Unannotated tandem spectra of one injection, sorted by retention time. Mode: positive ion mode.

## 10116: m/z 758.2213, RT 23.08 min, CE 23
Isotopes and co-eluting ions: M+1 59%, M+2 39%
149.0451 10
167.0555 12
202.0893 10
221.0849 20
239.0955 18
281.0507 35
295.1031 10
299.0615 100
341.0184 9
355.0702 33
359.0284 38
415.0355 41
429.0886 69
503.1068 53

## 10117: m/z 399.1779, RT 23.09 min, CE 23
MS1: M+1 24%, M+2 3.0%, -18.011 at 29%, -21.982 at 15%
81.1115 2
88.9779 2
166.0787 2
304.0970 1
399.1775 100

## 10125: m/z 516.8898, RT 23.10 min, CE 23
117.0208 62
136.9645 58
202.0893 100
294.2849 68
352.9557 70

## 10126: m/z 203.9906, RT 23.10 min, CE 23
79.0028 13
89.9475 13
92.0126 16
148.9380 16
165.1040 13
203.9904 100

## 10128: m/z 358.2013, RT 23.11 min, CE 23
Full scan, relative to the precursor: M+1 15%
54.0858 92
113.9346 82
201.1562 84
240.2181 100

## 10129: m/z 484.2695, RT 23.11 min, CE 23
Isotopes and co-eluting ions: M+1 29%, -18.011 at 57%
59.9264 62
85.9011 58
96.1286 62
96.9063 56
228.9680 78
290.9966 63
310.2212 60
353.6797 61
396.8717 61
429.1082 70
484.2733 100

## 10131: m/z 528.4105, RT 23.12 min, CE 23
152.9711 100
206.0501 76
278.0751 91
315.2556 83
454.4049 90

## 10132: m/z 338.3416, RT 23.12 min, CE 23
88.9784 73
190.1980 57
309.1145 49
338.3423 100

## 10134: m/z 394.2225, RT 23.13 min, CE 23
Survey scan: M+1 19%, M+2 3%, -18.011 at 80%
202.0894 92
228.9638 100
232.2816 45

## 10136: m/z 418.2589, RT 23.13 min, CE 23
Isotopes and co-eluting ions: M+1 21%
50.5066 98
71.2055 86
73.8699 80
81.0317 88
105.5438 82
117.2596 100
146.8064 79
359.9748 84
379.8801 86

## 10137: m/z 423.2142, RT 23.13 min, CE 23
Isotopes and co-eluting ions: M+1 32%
155.9297 6
174.0926 6
202.0893 12
227.1984 6
228.9634 8
423.2135 100

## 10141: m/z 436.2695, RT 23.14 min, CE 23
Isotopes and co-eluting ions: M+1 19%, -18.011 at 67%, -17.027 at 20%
148.8298 89
194.9401 78
228.9619 100
320.7382 82
390.7339 81

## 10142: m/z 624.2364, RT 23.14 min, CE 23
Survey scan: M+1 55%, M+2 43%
93.0168 85
167.1828 83
272.8394 100
432.6644 82

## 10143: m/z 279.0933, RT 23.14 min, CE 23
202.0893 8
216.7518 5
230.0262 5
279.0933 100

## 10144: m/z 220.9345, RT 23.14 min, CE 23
67.0435 19
90.9768 100
144.8389 17
183.0044 22
187.0024 18

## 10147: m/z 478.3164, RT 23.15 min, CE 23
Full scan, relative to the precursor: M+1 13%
79.9868 91
116.8417 79
200.2246 89
273.2640 100
364.0700 94
430.4937 96

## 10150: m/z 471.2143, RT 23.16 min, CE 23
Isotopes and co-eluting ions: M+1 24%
202.0894 29
236.9528 19
430.2759 18
471.2139 100

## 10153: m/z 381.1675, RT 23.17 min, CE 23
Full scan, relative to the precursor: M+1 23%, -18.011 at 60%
86.9438 5
154.8684 6
196.2322 4
228.9697 6
381.1669 100

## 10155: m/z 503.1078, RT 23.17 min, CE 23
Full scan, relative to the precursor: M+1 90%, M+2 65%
58.0701 30
71.1050 33
86.1046 30
149.0450 52
192.2326 39
199.2169 36
202.0894 58
281.0503 40
299.0612 100
359.0271 38
415.0358 51
471.5560 36

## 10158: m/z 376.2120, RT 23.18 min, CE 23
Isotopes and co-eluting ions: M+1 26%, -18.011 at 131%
90.9685 53
140.9297 51
202.0894 100
215.2527 52
306.0460 51

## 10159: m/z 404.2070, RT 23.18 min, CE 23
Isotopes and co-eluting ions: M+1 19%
76.0389 69
87.0339 53
139.1409 58
166.8311 69
194.9765 61
199.0637 68
202.0895 100
215.1022 61
228.9645 65
280.0198 54
334.8354 58
395.2361 56

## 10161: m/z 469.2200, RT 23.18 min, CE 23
122.0478 15
139.1225 18
166.9832 13
206.8402 14
228.8206 14
247.0095 17
301.2338 12
469.2199 100

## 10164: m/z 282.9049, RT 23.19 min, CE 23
50.0790 100
50.9251 79
103.0242 96
211.0410 95
245.9601 81

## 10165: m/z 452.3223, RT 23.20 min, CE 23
76.9479 100
239.0085 93
306.2931 90
326.1828 91
346.2449 99
414.3761 94
416.2815 96
446.5385 98

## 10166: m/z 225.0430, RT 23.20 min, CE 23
68.8981 27
100.1121 31
134.1001 26
225.0430 100

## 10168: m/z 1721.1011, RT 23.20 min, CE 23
151.8926 18
166.3823 19
200.9839 19
202.0777 100
212.8544 19
260.3452 18
334.8743 20
356.0868 20
400.2162 18
459.8064 19
510.9063 18
1234.3163 21

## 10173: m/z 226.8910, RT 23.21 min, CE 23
91.8983 14
106.9480 13
107.0206 13
202.0780 100
226.8910 26

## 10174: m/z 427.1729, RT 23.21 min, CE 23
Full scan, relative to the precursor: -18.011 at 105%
81.8951 16
112.9233 16
202.0781 83
427.1712 100

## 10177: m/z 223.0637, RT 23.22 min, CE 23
136.1257 16
149.9314 13
199.7645 12
202.0776 100
223.0632 76

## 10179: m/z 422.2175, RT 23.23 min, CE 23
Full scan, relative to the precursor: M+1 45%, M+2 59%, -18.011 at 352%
71.0271 14
94.1122 17
117.9015 17
202.0777 100
307.9351 18
338.0678 18
387.2621 16

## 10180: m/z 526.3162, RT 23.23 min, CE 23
81.7016 26
114.6426 27
137.8240 19
155.3322 23
172.5137 20
181.1033 22
202.0781 100

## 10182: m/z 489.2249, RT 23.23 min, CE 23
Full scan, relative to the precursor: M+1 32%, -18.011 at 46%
60.9611 5
69.9723 4
85.9061 5
202.0773 37
220.8265 5
228.9660 5
463.2349 4
489.2248 100

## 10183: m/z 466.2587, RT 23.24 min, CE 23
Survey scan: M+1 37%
87.9830 17
122.1385 16
202.0780 100
203.0813 19

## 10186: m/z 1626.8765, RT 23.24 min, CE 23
150.3471 22
152.9482 23
190.2263 21
195.1031 23
202.0782 100
228.9594 21
330.4082 21
383.2897 21
422.6404 23
548.9283 23
721.4866 22
960.5046 26
1284.7048 29
1317.9622 24

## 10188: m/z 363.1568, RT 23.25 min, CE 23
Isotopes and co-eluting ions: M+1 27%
172.9569 15
226.1448 14
228.9651 19
233.0540 23
292.8309 15
363.1558 100

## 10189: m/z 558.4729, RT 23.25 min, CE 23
88.9785 78
107.0308 63
202.0893 100
209.2295 67
228.9701 67
334.2671 58
344.1399 60
385.1616 60

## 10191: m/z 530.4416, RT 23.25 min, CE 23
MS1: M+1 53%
57.4811 72
57.5918 90
64.1657 88
112.0307 75
163.7216 100
212.0572 86
300.8824 79
362.6436 82

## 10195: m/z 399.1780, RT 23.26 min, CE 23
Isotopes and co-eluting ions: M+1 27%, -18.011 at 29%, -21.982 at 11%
102.0513 2
175.0721 2
387.9988 2
399.1776 100

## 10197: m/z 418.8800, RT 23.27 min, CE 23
51.1436 53
69.7477 47
71.2736 52
80.8535 47
102.1970 52
102.4199 54
212.6336 58
228.9657 100
390.2340 59

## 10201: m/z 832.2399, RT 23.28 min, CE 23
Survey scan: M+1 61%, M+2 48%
221.0844 9
228.9669 11
239.0952 27
281.0519 16
299.0620 36
326.8533 8
355.0699 100
429.0887 18
458.7939 9
621.5609 8
654.3593 9
661.4144 8

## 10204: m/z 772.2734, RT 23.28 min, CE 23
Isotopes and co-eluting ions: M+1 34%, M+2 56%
90.8755 54
202.0892 100
289.0891 57
300.9094 65
422.8235 64
463.0372 60

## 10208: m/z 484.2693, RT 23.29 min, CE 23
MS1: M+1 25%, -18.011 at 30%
65.9763 53
169.0703 48
212.0615 45
226.0371 43
228.9618 45
285.1856 48
296.7679 53
394.2476 55
484.2757 100

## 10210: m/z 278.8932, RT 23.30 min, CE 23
158.9287 54
202.0895 100

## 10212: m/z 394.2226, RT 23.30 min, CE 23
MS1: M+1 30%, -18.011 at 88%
61.2291 43
66.3984 44
95.7919 41
120.6419 44
144.4964 47
154.1044 49
200.4615 46
211.3175 45
224.5634 48
228.9672 100

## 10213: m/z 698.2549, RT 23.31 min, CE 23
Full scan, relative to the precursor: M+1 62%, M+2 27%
95.0493 55
154.0313 53
202.0895 100
295.1039 95
334.0147 63
399.1678 69
436.5248 56
454.3272 56
478.2681 56
585.8538 66

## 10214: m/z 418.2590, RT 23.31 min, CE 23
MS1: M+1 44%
111.9708 44
168.8233 44
201.8970 47
202.0894 100
367.1189 55

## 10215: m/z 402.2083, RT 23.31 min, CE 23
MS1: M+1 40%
55.8914 19
116.9487 20
183.1766 18
228.9656 100
315.3325 18

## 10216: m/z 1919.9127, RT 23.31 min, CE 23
459.3045 82
666.9341 100
844.9195 78
1089.7676 88

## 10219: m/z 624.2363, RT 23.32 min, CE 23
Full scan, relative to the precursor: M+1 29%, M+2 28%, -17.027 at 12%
70.9452 77
98.8826 100
149.8658 96
203.1754 78
233.7484 84
441.0293 98
554.1052 86

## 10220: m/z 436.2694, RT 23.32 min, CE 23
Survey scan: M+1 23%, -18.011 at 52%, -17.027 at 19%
73.9044 65
80.8717 68
214.1534 73
228.9672 100
291.1224 63

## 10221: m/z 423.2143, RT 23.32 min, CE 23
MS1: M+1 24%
90.0244 6
103.9233 8
124.9370 5
137.0882 6
140.1473 6
146.0688 6
155.1920 6
202.0894 12
228.9669 8
310.9829 7
423.2141 100

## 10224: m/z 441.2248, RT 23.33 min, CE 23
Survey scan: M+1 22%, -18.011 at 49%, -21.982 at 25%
71.0508 3
73.0763 3
188.9360 3
228.9635 3
313.8782 3
361.3153 3
441.2243 100

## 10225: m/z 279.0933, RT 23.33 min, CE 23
52.9032 6
57.9110 5
225.2491 5
228.9696 8
279.0933 100

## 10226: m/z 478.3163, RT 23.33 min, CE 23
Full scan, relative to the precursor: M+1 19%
105.0986 81
113.0874 96
126.8913 91
228.9698 100

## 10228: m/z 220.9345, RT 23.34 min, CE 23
90.9765 100
93.0400 16
171.9788 15
177.1367 15
198.0180 13

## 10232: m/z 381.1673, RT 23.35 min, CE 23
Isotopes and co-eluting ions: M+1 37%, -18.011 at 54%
88.9780 6
123.9326 4
327.2894 4
381.1670 100

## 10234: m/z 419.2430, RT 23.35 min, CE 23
54.1030 87
72.4634 69
82.4569 65
83.1330 75
116.5489 74
138.2152 79
141.5140 76
168.8777 70
181.6617 75
326.4356 73
356.6305 100

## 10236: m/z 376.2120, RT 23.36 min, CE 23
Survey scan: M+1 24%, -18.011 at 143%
62.0047 89
104.8778 78
118.0064 84
236.1261 87
248.2263 100

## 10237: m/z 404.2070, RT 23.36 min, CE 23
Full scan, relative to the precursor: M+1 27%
52.9432 91
74.8816 100
103.0232 77
112.9075 80
114.8370 84
228.9633 92
353.9464 77

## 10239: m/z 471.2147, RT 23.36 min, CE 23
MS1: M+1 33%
87.9712 17
273.1636 15
310.1564 14
348.9658 15
365.0380 16
471.2143 100

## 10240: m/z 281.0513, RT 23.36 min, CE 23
69.0126 40
82.1089 48
87.8697 47
281.0516 100

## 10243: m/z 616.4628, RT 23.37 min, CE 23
69.0302 22
96.1015 18
162.1683 16
202.0893 30
228.9662 100
408.1170 17
418.6877 20

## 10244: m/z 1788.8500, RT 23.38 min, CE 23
162.7679 67
182.6758 73
208.0680 65
395.3232 72
474.3745 74
820.3039 72
1134.1781 77
1276.2335 100

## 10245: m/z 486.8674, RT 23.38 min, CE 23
112.9101 21
202.0894 35
208.2082 20
228.9636 100
232.9140 22
326.9980 21
353.9335 23
415.3732 23
446.2109 21

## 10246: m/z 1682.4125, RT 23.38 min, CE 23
202.0891 100
235.7650 48
264.7073 52
510.3573 60
913.5147 59
1107.3390 59
1375.1691 58

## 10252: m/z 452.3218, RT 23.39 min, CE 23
66.0041 66
86.9751 71
87.8987 72
143.9989 68
202.0892 100
208.8187 76
354.1541 65
402.9221 79

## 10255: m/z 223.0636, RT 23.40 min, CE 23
60.0017 19
152.0886 16
202.0894 33
223.0631 100

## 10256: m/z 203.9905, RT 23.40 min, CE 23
90.0925 17
97.1104 16
126.8892 15
174.9965 16
203.9909 100

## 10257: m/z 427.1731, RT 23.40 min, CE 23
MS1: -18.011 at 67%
57.9488 15
91.8943 13
99.0759 13
121.9071 14
214.8470 13
268.3114 18
271.3081 15
294.0348 14
427.1726 100

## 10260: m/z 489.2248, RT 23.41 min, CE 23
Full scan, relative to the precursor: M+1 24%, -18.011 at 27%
73.0687 6
109.9664 6
202.0893 10
228.9681 9
257.7633 5
284.9930 6
369.3264 6
489.2247 100

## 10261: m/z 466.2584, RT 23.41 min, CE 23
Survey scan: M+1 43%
204.9515 86
215.2620 90
302.0032 100
316.3906 94
425.4226 99

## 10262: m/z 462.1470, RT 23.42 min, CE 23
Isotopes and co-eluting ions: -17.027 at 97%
57.0225 17
228.9659 100
305.8170 15
315.1263 19
395.9916 15

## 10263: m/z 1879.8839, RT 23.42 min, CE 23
150.1951 58
176.0524 52
177.7017 49
181.6823 51
202.0893 100
235.7299 66
253.3992 52
315.4801 51
460.2517 64
493.2078 52
651.3207 61
771.6369 54
828.1705 60

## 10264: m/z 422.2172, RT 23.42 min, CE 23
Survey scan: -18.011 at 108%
50.1578 94
52.4810 87
76.4401 79
85.8510 92
92.6008 83
96.4203 87
115.3145 84
168.2300 100
231.0542 87
330.6239 84
333.1768 84
356.5747 93
381.7809 82

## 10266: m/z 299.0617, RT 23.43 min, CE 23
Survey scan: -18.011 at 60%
72.0907 85
89.9968 84
91.9390 85
99.1339 98
135.1052 83
206.9906 88
225.1274 100
228.9622 99

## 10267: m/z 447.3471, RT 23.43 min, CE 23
73.9848 70
88.9783 96
103.9478 75
228.9706 100
313.0923 76

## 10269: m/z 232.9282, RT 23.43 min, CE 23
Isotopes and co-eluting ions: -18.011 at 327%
74.0789 95
162.0049 100

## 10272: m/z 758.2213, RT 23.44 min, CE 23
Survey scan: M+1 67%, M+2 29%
149.0447 9
221.0847 18
225.0431 10
239.0955 19
281.0508 40
295.1032 8
299.0616 100
299.0817 8
341.0173 9
355.0696 36
359.0287 35
415.0365 39
429.0883 54
503.1077 52

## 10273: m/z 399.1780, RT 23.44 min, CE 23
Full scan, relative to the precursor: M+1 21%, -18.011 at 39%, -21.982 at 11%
50.9994 2
186.9025 2
193.0322 2
399.1775 100

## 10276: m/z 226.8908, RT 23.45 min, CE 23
52.1821 75
61.0094 75
69.1387 86
71.8607 100
88.4466 83
109.9999 75
129.1341 86

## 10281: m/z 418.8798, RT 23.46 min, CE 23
51.9421 90
90.0940 90
337.3441 88
348.2606 100
388.3499 99

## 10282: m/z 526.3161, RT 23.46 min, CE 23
169.0234 20
191.1731 20
198.1776 20
202.0780 100
203.0828 23
204.0601 20
208.0833 21
404.4315 20

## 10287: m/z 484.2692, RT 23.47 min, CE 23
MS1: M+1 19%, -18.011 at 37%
51.9251 16
104.8933 17
110.0700 18
140.8450 22
163.0808 20
173.9898 18
175.8111 18
190.0294 20
202.0776 100
228.9666 37
355.0325 20
484.2758 65

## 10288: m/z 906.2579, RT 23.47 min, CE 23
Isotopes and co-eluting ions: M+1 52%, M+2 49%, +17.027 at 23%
101.9050 16
107.9670 23
109.0278 17
202.0779 100
203.0829 18
349.7827 17
360.8925 18
371.2743 17

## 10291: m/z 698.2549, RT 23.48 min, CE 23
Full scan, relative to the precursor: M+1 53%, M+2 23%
128.8629 28
202.0777 100
203.0828 27
228.9621 37
256.8266 24
524.2444 25
672.1024 28

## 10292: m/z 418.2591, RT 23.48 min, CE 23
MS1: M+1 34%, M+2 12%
70.8825 18
91.0318 15
202.0776 100
215.7739 20
228.9626 24
317.6849 15

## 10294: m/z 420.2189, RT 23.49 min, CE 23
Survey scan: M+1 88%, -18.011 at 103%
143.9761 17
154.1310 17
202.0778 100
280.3408 18
282.2781 19

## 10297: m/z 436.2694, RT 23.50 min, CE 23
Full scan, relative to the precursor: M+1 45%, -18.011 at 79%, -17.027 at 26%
57.0392 17
60.9688 17
66.0158 17
106.1132 20
124.1130 19
187.9225 17
202.0777 100
203.0820 24
228.9712 31
271.7633 23

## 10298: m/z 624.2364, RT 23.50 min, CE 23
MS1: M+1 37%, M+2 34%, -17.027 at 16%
190.1331 19
202.0775 100
203.0817 25
579.7227 18
597.3049 18

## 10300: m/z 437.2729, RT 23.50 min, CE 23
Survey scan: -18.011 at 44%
54.0257 22
202.0781 100
297.9312 27
379.7499 25

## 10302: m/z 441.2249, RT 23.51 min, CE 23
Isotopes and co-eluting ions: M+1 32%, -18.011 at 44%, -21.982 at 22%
99.0701 3
228.9634 4
253.7669 3
348.0608 3
362.2780 3
441.2245 100

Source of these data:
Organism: Homo sapiens
Acquired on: Thermo Orbitrap Exploris 240
Study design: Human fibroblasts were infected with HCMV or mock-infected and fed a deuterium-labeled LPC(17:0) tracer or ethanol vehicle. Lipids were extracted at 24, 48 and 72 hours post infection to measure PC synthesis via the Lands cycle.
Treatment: HCMV infection (TB40/E-GFP)
Strain: HFF-hTERT fibroblasts
Material: cultured fibroblast cells
Time: 72 hours post infection
This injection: sample source: Primary human fibroblast cells (HFF)
Study: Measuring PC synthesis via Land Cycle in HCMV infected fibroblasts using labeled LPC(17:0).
